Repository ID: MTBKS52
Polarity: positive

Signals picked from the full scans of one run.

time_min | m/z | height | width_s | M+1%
7.63 | 196.143 | 3.0e1 | 7 | -
7.63 | 507.361 | 3.0e1 | 6 | -
7.63 | 308.088 | 2.0e1 | 6 | -
7.63 | 171.101 | 1.9e1 | 4 | -
7.63 | 1097.542 | 1.6e1 | 4 | 62
7.63 | 384.166 | 1.0e1 | 5 | -
7.63 | 126.956 | 7.5e0 | 4 | -
7.64 | 158.004 | 2.2e1 | 7 | -
7.64 | 253.070 | 1.2e1 | 8 | -
7.64 | 489.351 | 1.2e1 | 4 | -
7.64 | 159.117 | 3.1e1 | 7 | -
7.64 | 269.220 | 8.0e0 | 3 | -
7.65 | 133.100 | 2.0e1 | 11 | -
7.66 | 130.969 | 4.6e1 | 7 | -
7.66 | 115.962 | 1.6e1 | 10 | -
7.67 | 154.989 | 1.6e1 | 5 | -
7.67 | 111.519 | 9.8e0 | 11 | -
7.70 | 271.082 | 5.4e1 | 4 | -
7.70 | 156.970 | 1.1e1 | 4 | -
7.72 | 162.139 | 3.3e1 | 6 | -
7.73 | 137.133 | 2.3e1 | 6 | -
7.73 | 487.235 | 1.1e1 | 3 | -
7.73 | 313.269 | 1.0e1 | 4 | -
7.73 | 102.091 | 8.8e0 | 6 | -
7.75 | 158.007 | 2.3e1 | 4 | -
7.75 | 112.962 | 1.4e1 | 4 | -
7.77 | 100.508 | 1.9e1 | 11 | -
7.77 | 112.517 | 8.1e0 | 8 | -
7.78 | 130.008 | 2.2e1 | 3 | -
7.78 | 111.982 | 2.0e1 | 5 | -
7.78 | 114.972 | 1.2e1 | 7 | -
7.79 | 199.986 | 7.1e0 | 5 | -
7.80 | 154.994 | 2.7e1 | 7 | -
7.80 | 159.967 | 1.6e1 | 4 | -
7.81 | 158.002 | 3.5e1 | 16 | -
7.81 | 169.980 | 2.0e1 | 14 | -
7.81 | 113.012 | 9.1e0 | 7 | -
7.82 | 130.010 | 2.1e1 | 3 | -
7.82 | 102.014 | 1.6e1 | 11 | -
7.85 | 114.973 | 1.3e1 | 2 | -
7.85 | 117.959 | 9.1e0 | 3 | -
7.85 | 110.519 | 8.1e0 | 2 | -
7.87 | 236.944 | 1.3e1 | 3 | -
7.87 | 102.089 | 9.8e0 | 3 | -
7.88 | 126.960 | 9.1e0 | 2 | -
7.90 | 111.516 | 1.1e1 | 4 | -
7.91 | 112.014 | 3.8e1 | 15 | -
7.91 | 110.020 | 2.3e1 | 8 | -
7.92 | 171.991 | 1.5e1 | 11 | -
7.93 | 208.945 | 8.1e0 | 4 | -
7.94 | 117.929 | 7.3e0 | 4 | -
7.95 | 467.276 | 1.8e1 | 7 | -
7.96 | 301.250 | 2.2e1 | 4 | -
7.96 | 257.228 | 1.6e1 | 4 | -
7.96 | 114.971 | 1.1e1 | 5 | -
7.96 | 140.998 | 9.1e0 | 5 | -
7.96 | 102.094 | 8.1e0 | 2 | -
7.96 | 551.295 | 7.1e0 | 6 | -
7.96 | 682.244 | 7.1e0 | 4 | -
7.97 | 128.952 | 5.8e1 | 33 | -
7.97 | 639.238 | 1.9e1 | 6 | -
7.97 | 143.958 | 1.0e1 | 4 | -
7.97 | 640.213 | 7.1e0 | 4 | -
7.97 | 567.311 | 3.5e1 | 5 | -
7.97 | 111.981 | 2.2e1 | 6 | -
7.97 | 531.289 | 1.9e1 | 7 | -
7.98 | 112.957 | 1.5e1 | 10 | -
7.98 | 139.022 | 8.1e0 | 6 | -
7.99 | 258.884 | 1.0e1 | 5 | -
8.00 | 141.960 | 5.6e1 | 38 | -
8.00 | 550.305 | 3.5e1 | 5 | -
8.01 | 638.230 | 2.6e1 | 5 | -
8.03 | 139.988 | 1.9e1 | 9 | -
8.03 | 169.975 | 1.7e1 | 6 | -
8.04 | 156.971 | 1.2e1 | 7 | -
8.04 | 114.974 | 7.3e0 | 7 | -
8.07 | 158.001 | 3.2e1 | 4 | -
8.07 | 126.954 | 7.1e0 | 4 | -
8.08 | 112.513 | 8.1e0 | 7 | -
8.10 | 110.018 | 3.3e1 | 43 | -
8.10 | 111.517 | 1.8e1 | 4 | -
8.10 | 258.880 | 1.2e1 | 4 | -
8.10 | 549.299 | 9.1e0 | 3 | -
8.11 | 186.959 | 4.6e1 | 9 | -
8.12 | 115.965 | 2.3e1 | 19 | -
8.13 | 169.979 | 1.8e1 | 4 | -
8.13 | 158.004 | 3.5e1 | 4 | -
8.14 | 141.003 | 8.1e0 | 3 | -
8.16 | 149.023 | 9.1e0 | 4 | -
8.17 | 182.982 | 1.8e1 | 5 | -
8.18 | 241.890 | 1.4e1 | 5 | -
8.18 | 129.950 | 8.1e0 | 5 | -
8.18 | 100.014 | 7.8e0 | 4 | -
8.21 | 111.981 | 2.3e1 | 3 | -
8.21 | 467.271 | 1.9e1 | 9 | -
8.21 | 171.993 | 1.4e1 | 4 | -
8.22 | 113.014 | 1.1e1 | 8 | -
8.23 | 303.881 | 9.1e0 | 4 | -
8.24 | 485.290 | 1.1e1 | 3 | -
8.25 | 157.999 | 3.0e1 | 4 | -
8.25 | 115.968 | 2.0e1 | 10 | -
8.25 | 130.004 | 1.7e1 | 5 | -
8.25 | 145.930 | 1.3e1 | 5 | -
8.26 | 130.009 | 1.6e1 | 8 | -
8.26 | 241.881 | 1.4e1 | 5 | -
8.27 | 112.958 | 1.4e1 | 8 | -
8.30 | 111.522 | 1.4e1 | 3 | -
8.30 | 112.518 | 9.1e0 | 18 | -
8.30 | 158.003 | 2.8e1 | 11 | -
8.31 | 250.171 | 9.1e0 | 4 | -
8.32 | 228.193 | 5.6e1 | 13 | -
8.34 | 211.165 | 1.1e1 | 5 | -
8.35 | 228.198 | 5.0e1 | 5 | -
8.35 | 156.977 | 7.7e0 | 4 | -
8.36 | 141.959 | 5.4e1 | 6 | -
8.37 | 467.267 | 2.0e1 | 5 | -
8.37 | 145.932 | 1.4e1 | 3 | -
8.38 | 112.016 | 4.8e1 | 59 | -
8.38 | 158.002 | 3.1e1 | 6 | -
8.38 | 114.970 | 1.7e1 | 5 | -
8.38 | 184.981 | 1.0e1 | 7 | -
8.39 | 111.985 | 2.8e1 | 5 | -
8.40 | 113.012 | 8.1e0 | 4 | -
8.41 | 154.993 | 2.5e1 | 6 | -
8.42 | 141.957 | 5.1e1 | 5 | -
8.43 | 126.961 | 8.1e0 | 8 | -
8.45 | 128.952 | 5.5e1 | 21 | -
8.46 | 159.975 | 1.4e1 | 5 | -
8.47 | 111.981 | 2.2e1 | 12 | -
8.48 | 130.008 | 1.6e1 | 7 | -
8.48 | 139.993 | 1.5e1 | 4 | -
8.49 | 140.996 | 9.1e0 | 3 | -
8.49 | 147.968 | 8.8e0 | 3 | -
8.50 | 186.958 | 4.8e1 | 23 | -
8.50 | 111.521 | 1.7e1 | 8 | -
8.51 | 158.000 | 2.5e1 | 5 | -
8.51 | 100.015 | 7.1e0 | 8 | -
8.52 | 115.967 | 2.0e1 | 5 | -
8.52 | 112.957 | 1.3e1 | 9 | -
8.53 | 497.311 | 1.0e1 | 3 | -
8.54 | 159.962 | 1.5e1 | 6 | -
8.54 | 449.269 | 9.7e0 | 6 | -
8.55 | 265.106 | 9.1e0 | 3 | -
8.60 | 130.968 | 5.4e1 | 9 | -
8.60 | 113.013 | 9.1e0 | 7 | -
8.61 | 171.997 | 2.0e1 | 3 | -
8.62 | 112.018 | 3.7e1 | 6 | -
8.62 | 169.980 | 1.6e1 | 5 | -
8.62 | 111.520 | 1.5e1 | 5 | -
8.62 | 467.273 | 1.4e1 | 5 | -
8.63 | 112.517 | 1.1e1 | 3 | -
8.64 | 141.960 | 5.8e1 | 21 | -
8.65 | 241.890 | 1.5e1 | 6 | -
8.66 | 114.966 | 9.1e0 | 4 | -
8.67 | 154.989 | 2.0e1 | 11 | -
8.67 | 236.940 | 9.1e0 | 5 | -
8.68 | 139.986 | 2.6e1 | 9 | -
8.68 | 303.879 | 7.1e0 | 5 | -
8.68 | 159.964 | 1.2e1 | 4 | -
8.68 | 113.017 | 1.1e1 | 14 | -
8.69 | 116.975 | 7.1e0 | 8 | -
8.70 | 140.994 | 1.0e1 | 3 | -
8.70 | 114.972 | 9.1e0 | 4 | -
8.73 | 130.965 | 5.6e1 | 10 | -
8.74 | 111.981 | 2.1e1 | 2 | -
8.74 | 111.516 | 1.6e1 | 5 | -
8.75 | 169.976 | 1.7e1 | 9 | -
8.76 | 467.269 | 1.5e1 | 9 | -
8.76 | 100.011 | 1.0e1 | 6 | -
8.76 | 102.090 | 8.1e0 | 3 | -
8.77 | 112.959 | 1.7e1 | 5 | -
8.78 | 115.964 | 2.3e1 | 18 | -
8.78 | 140.994 | 7.6e0 | 4 | -
8.79 | 102.013 | 1.1e1 | 6 | -
8.80 | 111.983 | 2.8e1 | 27 | -
8.81 | 126.954 | 8.1e0 | 7 | -
8.82 | 113.962 | 5.5e1 | 5 | -
8.82 | 186.960 | 4.4e1 | 4 | -
8.83 | 182.966 | 1.3e1 | 6 | -
8.84 | 171.992 | 1.4e1 | 8 | -
8.84 | 159.961 | 9.1e0 | 7 | -
8.85 | 158.005 | 3.5e1 | 4 | -
8.87 | 110.017 | 3.0e1 | 29 | -
8.87 | 154.992 | 1.7e1 | 3 | -
8.89 | 241.884 | 1.7e1 | 8 | -
8.89 | 143.956 | 1.2e1 | 7 | -
8.89 | 112.518 | 1.0e1 | 4 | -
8.90 | 303.881 | 8.1e0 | 8 | -
8.90 | 153.974 | 7.1e0 | 4 | -
8.91 | 112.960 | 1.7e1 | 4 | -
8.92 | 128.951 | 5.0e1 | 19 | -
8.92 | 130.006 | 1.5e1 | 5 | -
8.92 | 156.966 | 1.1e1 | 5 | -
8.95 | 101.068 | 8.1e0 | 9 | -
8.96 | 100.508 | 2.6e1 | 55 | -
8.97 | 171.993 | 1.3e1 | 3 | -
8.98 | 110.018 | 3.0e1 | 8 | -
8.98 | 115.967 | 2.2e1 | 14 | -
8.98 | 145.927 | 1.2e1 | 3 | -
8.99 | 102.014 | 2.3e1 | 5 | -
9.00 | 111.518 | 1.8e1 | 16 | -
9.00 | 115.962 | 1.7e1 | 10 | -
9.00 | 112.958 | 1.4e1 | 5 | -
9.01 | 114.969 | 9.1e0 | 4 | -
9.01 | 159.971 | 9.1e0 | 4 | -
9.01 | 141.963 | 4.8e1 | 4 | -
9.01 | 279.226 | 1.8e1 | 6 | -
9.01 | 165.979 | 1.0e1 | 4 | -
9.02 | 158.004 | 2.6e1 | 15 | -
9.03 | 143.957 | 1.1e1 | 4 | -
9.04 | 110.015 | 2.4e1 | 5 | -
9.06 | 139.987 | 2.4e1 | 9 | -
9.08 | 165.983 | 9.0e0 | 4 | -
9.08 | 141.002 | 8.1e0 | 10 | -
9.09 | 141.958 | 5.4e1 | 5 | -
9.09 | 112.959 | 1.3e1 | 4 | -
9.09 | 117.955 | 9.1e0 | 4 | -
9.10 | 410.164 | 2.3e1 | 10 | -
9.10 | 171.997 | 1.0e1 | 4 | -
9.11 | 156.974 | 2.0e1 | 6 | -
9.12 | 790.352 | 1.7e1 | 4 | -
9.12 | 489.106 | 1.2e1 | 4 | -
9.13 | 474.249 | 5.7e1 | 8 | 36
9.13 | 425.133 | 2.6e1 | 7 | -
9.13 | 281.098 | 2.6e1 | 4 | -
9.13 | 486.091 | 2.4e1 | 4 | -
9.13 | 790.368 | 1.8e1 | 8 | -
9.14 | 466.216 | 4.3e1 | 9 | -
9.14 | 369.173 | 1.9e1 | 7 | -
9.15 | 466.225 | 4.5e1 | 6 | -
9.15 | 186.953 | 3.5e1 | 4 | -
9.15 | 154.988 | 1.9e1 | 7 | -
9.15 | 142.977 | 1.0e1 | 6 | -
9.16 | 130.011 | 1.9e1 | 7 | -
9.16 | 115.961 | 1.7e1 | 5 | -
9.16 | 485.284 | 8.1e0 | 5 | -
9.17 | 369.164 | 1.8e1 | 8 | -
9.17 | 475.241 | 1.7e1 | 7 | -
9.17 | 147.062 | 1.0e1 | 3 | -
9.18 | 121.063 | 4.2e1 | 6 | -
9.18 | 391.288 | 1.2e1 | 3 | -
9.18 | 258.885 | 7.1e0 | 4 | -
9.18 | 488.266 | 8.2e0 | 5 | -
9.18 | 127.036 | 8.1e0 | 3 | -
9.19 | 111.519 | 1.4e1 | 5 | -
9.19 | 117.959 | 1.0e1 | 5 | -
9.20 | 100.013 | 7.1e0 | 9 | -
9.21 | 258.891 | 1.3e1 | 9 | -
9.24 | 182.982 | 2.1e1 | 6 | -
9.24 | 112.516 | 1.2e1 | 14 | -
9.25 | 141.960 | 5.6e1 | 7 | -
9.26 | 158.005 | 1.9e1 | 4 | -
9.27 | 139.983 | 1.8e1 | 5 | -
9.28 | 100.009 | 1.1e1 | 3 | -
9.29 | 102.010 | 1.2e1 | 9 | -
9.29 | 208.945 | 7.1e0 | 2 | -
9.30 | 112.959 | 1.7e1 | 7 | -
9.30 | 418.238 | 9.5e0 | 5 | -
9.31 | 112.014 | 4.5e1 | 5 | -
9.31 | 115.966 | 2.2e1 | 12 | -
9.34 | 241.887 | 1.6e1 | 4 | -
9.34 | 114.972 | 7.9e0 | 6 | -
9.35 | 337.265 | 8.1e0 | 4 | -
9.36 | 186.957 | 4.8e1 | 21 | -
9.36 | 112.518 | 1.0e1 | 5 | -
9.39 | 111.517 | 2.1e1 | 5 | -
9.39 | 169.982 | 1.3e1 | 10 | -
9.41 | 101.072 | 8.8e0 | 12 | -
9.42 | 158.002 | 3.5e1 | 16 | -
9.43 | 159.965 | 1.1e1 | 6 | -
9.44 | 111.524 | 1.3e1 | 4 | -
9.45 | 141.958 | 5.6e1 | 9 | -
9.45 | 128.952 | 5.4e1 | 41 | -
9.45 | 111.983 | 2.2e1 | 13 | -
9.46 | 140.995 | 1.3e1 | 11 | -
9.47 | 115.967 | 1.7e1 | 9 | -
9.47 | 171.995 | 1.5e1 | 6 | -
9.47 | 165.982 | 7.1e0 | 4 | -
9.48 | 184.985 | 1.6e1 | 6 | -
9.48 | 112.955 | 1.4e1 | 5 | -
9.49 | 130.967 | 5.0e1 | 36 | -
9.50 | 141.960 | 5.5e1 | 8 | -
9.50 | 130.006 | 1.7e1 | 3 | -
9.51 | 159.963 | 1.3e1 | 5 | -
9.55 | 143.964 | 1.7e1 | 2 | -
9.55 | 112.961 | 1.6e1 | 5 | -
9.55 | 159.973 | 1.2e1 | 5 | -
9.56 | 113.016 | 1.5e1 | 6 | -
9.56 | 140.996 | 1.1e1 | 4 | -
9.56 | 124.960 | 7.1e0 | 3 | -
9.58 | 110.518 | 9.1e0 | 3 | -
9.59 | 100.013 | 1.2e1 | 4 | -
9.59 | 153.988 | 8.1e0 | 5 | -
9.60 | 182.983 | 2.0e1 | 8 | -
9.60 | 171.989 | 8.5e0 | 6 | -
9.61 | 158.003 | 2.8e1 | 7 | -
9.61 | 112.513 | 1.0e1 | 8 | -
9.61 | 243.888 | 9.1e0 | 5 | -
9.61 | 149.951 | 8.1e0 | 4 | -
9.62 | 111.982 | 2.3e1 | 4 | -
9.63 | 112.518 | 1.1e1 | 9 | -
9.64 | 275.203 | 1.3e1 | 4 | -
9.64 | 137.990 | 1.0e1 | 8 | -
9.64 | 145.929 | 9.7e0 | 3 | -
9.64 | 126.959 | 7.1e0 | 3 | -
9.66 | 115.967 | 1.9e1 | 5 | -
9.67 | 186.955 | 3.5e1 | 5 | -
9.67 | 159.959 | 9.1e0 | 6 | -
9.67 | 236.943 | 8.1e0 | 2 | -
9.68 | 112.958 | 1.5e1 | 7 | -
9.68 | 141.000 | 1.3e1 | 4 | -
9.69 | 186.956 | 3.9e1 | 12 | -
9.70 | 143.954 | 1.5e1 | 5 | -
9.70 | 102.013 | 1.1e1 | 7 | -
9.70 | 258.887 | 9.3e0 | 3 | -
9.71 | 158.001 | 2.7e1 | 6 | -
9.73 | 115.964 | 1.8e1 | 2 | -
9.73 | 101.068 | 1.0e1 | 7 | -
9.73 | 114.964 | 8.1e0 | 3 | -
9.74 | 117.961 | 9.9e0 | 5 | -
9.75 | 141.960 | 5.5e1 | 10 | -
9.75 | 171.992 | 1.2e1 | 3 | -
9.76 | 182.981 | 1.8e1 | 3 | -
9.77 | 140.988 | 1.2e1 | 8 | -
9.78 | 145.958 | 1.2e1 | 4 | -
9.80 | 111.981 | 1.7e1 | 5 | -
9.81 | 130.964 | 4.2e1 | 7 | -
9.81 | 110.522 | 7.1e0 | 4 | -
9.82 | 143.958 | 1.8e1 | 4 | -
9.83 | 139.987 | 3.0e1 | 16 | -
9.83 | 115.963 | 2.0e1 | 4 | -
9.83 | 117.959 | 1.2e1 | 3 | -
9.83 | 102.010 | 9.7e0 | 6 | -
9.84 | 128.952 | 4.6e1 | 16 | -
9.84 | 159.967 | 9.1e0 | 7 | -
9.87 | 317.204 | 2.6e1 | 4 | -
9.87 | 102.094 | 9.8e0 | 6 | -
9.88 | 141.002 | 1.0e1 | 4 | -
9.89 | 241.879 | 1.6e1 | 3 | -
9.89 | 169.975 | 1.4e1 | 6 | -
9.90 | 130.007 | 1.7e1 | 12 | -
9.90 | 184.086 | 8.1e0 | 5 | -
9.91 | 157.998 | 3.1e1 | 4 | -
9.92 | 183.080 | 4.2e1 | 7 | -
9.93 | 115.968 | 2.1e1 | 8 | -
9.94 | 102.089 | 8.1e0 | 3 | -
9.95 | 143.960 | 1.5e1 | 6 | -
9.96 | 113.012 | 1.1e1 | 8 | -
9.99 | 114.973 | 1.2e1 | 3 | -
10.00 | 111.520 | 2.2e1 | 33 | -
10.00 | 100.011 | 8.1e0 | 9 | -
10.00 | 130.006 | 1.8e1 | 12 | -
10.00 | 142.969 | 1.1e1 | 4 | -
10.00 | 165.981 | 9.1e0 | 3 | -
10.03 | 241.881 | 1.3e1 | 3 | -
10.03 | 171.996 | 9.8e0 | 5 | -
10.03 | 432.228 | 8.1e0 | 3 | -
10.03 | 137.992 | 7.1e0 | 8 | -
10.04 | 186.961 | 4.2e1 | 8 | -
10.04 | 100.507 | 2.6e1 | 51 | -
10.06 | 111.522 | 1.5e1 | 7 | -
10.08 | 116.974 | 7.1e0 | 2 | -
10.09 | 126.951 | 7.1e0 | 5 | -
10.10 | 446.246 | 3.9e1 | 7 | -
10.10 | 416.208 | 2.5e1 | 6 | -
10.10 | 130.011 | 1.4e1 | 11 | -
10.10 | 447.256 | 1.4e1 | 5 | -
10.10 | 258.887 | 8.1e0 | 4 | -
10.11 | 115.964 | 2.3e1 | 8 | -
10.12 | 113.961 | 5.1e1 | 6 | -
10.12 | 158.001 | 3.0e1 | 7 | -
10.12 | 117.959 | 1.5e1 | 3 | -
10.13 | 113.016 | 1.7e1 | 6 | -
10.14 | 141.963 | 4.6e1 | 5 | -
10.15 | 130.969 | 3.9e1 | 6 | -
10.16 | 139.986 | 3.0e1 | 13 | -
10.16 | 111.982 | 2.3e1 | 8 | -
10.16 | 114.971 | 9.1e0 | 5 | -
10.17 | 130.965 | 4.3e1 | 8 | -
10.17 | 138.983 | 1.0e1 | 4 | -
10.19 | 361.308 | 1.2e1 | 4 | -
10.19 | 145.926 | 1.1e1 | 4 | -
10.19 | 102.096 | 7.1e0 | 5 | -
10.21 | 112.959 | 1.5e1 | 4 | -
10.22 | 141.958 | 4.5e1 | 5 | -
10.22 | 169.973 | 1.3e1 | 3 | -
10.22 | 130.967 | 4.2e1 | 7 | -
10.23 | 128.952 | 4.4e1 | 10 | -
10.23 | 241.878 | 1.3e1 | 4 | -
10.24 | 130.007 | 1.7e1 | 5 | -
10.24 | 159.972 | 1.1e1 | 4 | -
10.24 | 191.182 | 1.0e1 | 6 | -
10.25 | 111.520 | 2.0e1 | 8 | -
10.26 | 139.989 | 3.0e1 | 9 | -
10.27 | 186.955 | 3.9e1 | 11 | -
10.27 | 141.963 | 5.6e1 | 6 | -
10.27 | 165.985 | 9.0e0 | 4 | -
10.28 | 112.014 | 5.8e1 | 7 | -
10.28 | 381.264 | 1.9e1 | 4 | -
10.28 | 135.119 | 1.7e1 | 6 | -
